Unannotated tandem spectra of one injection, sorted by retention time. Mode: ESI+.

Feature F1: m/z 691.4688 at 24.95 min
307.2642 2%
308.2678 1%
309.2800 2%
310.2841 1%
691.4695 100%

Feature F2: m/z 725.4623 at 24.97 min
137.0690 14%
613.5171 7%
691.4694 100%
691.9711 85%
692.4730 41%
692.9754 15%
723.4955 7%

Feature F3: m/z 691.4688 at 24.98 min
307.2641 2%
309.2797 2%
310.2827 1%
691.4694 100%

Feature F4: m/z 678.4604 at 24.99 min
70.0651 4%
115.0871 3%
642.4240 3%
642.9269 3%
678.4607 100%

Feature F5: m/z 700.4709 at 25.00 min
669.4559 11%
669.9568 5%
700.4731 100%

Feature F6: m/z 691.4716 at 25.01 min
307.2643 1%
309.2800 2%
691.4695 100%

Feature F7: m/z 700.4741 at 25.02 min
669.4557 6%
669.9562 4%
700.4731 100%

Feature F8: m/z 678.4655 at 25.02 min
70.0648 5%
115.0871 4%
405.3477 2%
642.4254 4%
642.9263 4%
678.4611 100%

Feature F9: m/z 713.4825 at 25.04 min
309.2789 3%
678.4630 4%
678.9637 2%
713.4824 100%

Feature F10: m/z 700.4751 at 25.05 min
669.4581 4%
700.4744 100%

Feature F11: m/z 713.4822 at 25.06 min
307.2648 1%
309.2805 2%
713.4833 100%

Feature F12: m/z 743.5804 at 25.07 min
137.0688 35%
627.5333 12%
713.4835 22%
713.9827 7%
741.6125 100%
743.5821 62%

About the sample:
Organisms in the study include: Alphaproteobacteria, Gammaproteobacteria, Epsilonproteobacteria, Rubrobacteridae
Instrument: maXis
Preparation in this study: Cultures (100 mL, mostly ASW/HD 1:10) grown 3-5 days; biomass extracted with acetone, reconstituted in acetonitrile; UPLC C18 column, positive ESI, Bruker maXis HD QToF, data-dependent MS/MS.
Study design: Sixty difficult-to-grow marine and terrestrial bacterial strains from four phyla were cultivated and their intracellular metabolomes profiled by LC-MS/MS. The aim was to compare metabolic potential across strains and phyla and pre-select promising producers of novel natural products. The design has one extract per strain and no treatment groups.
Material: bacterial cells
Method: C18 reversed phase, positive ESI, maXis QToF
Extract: acetone extract of biomass
Title: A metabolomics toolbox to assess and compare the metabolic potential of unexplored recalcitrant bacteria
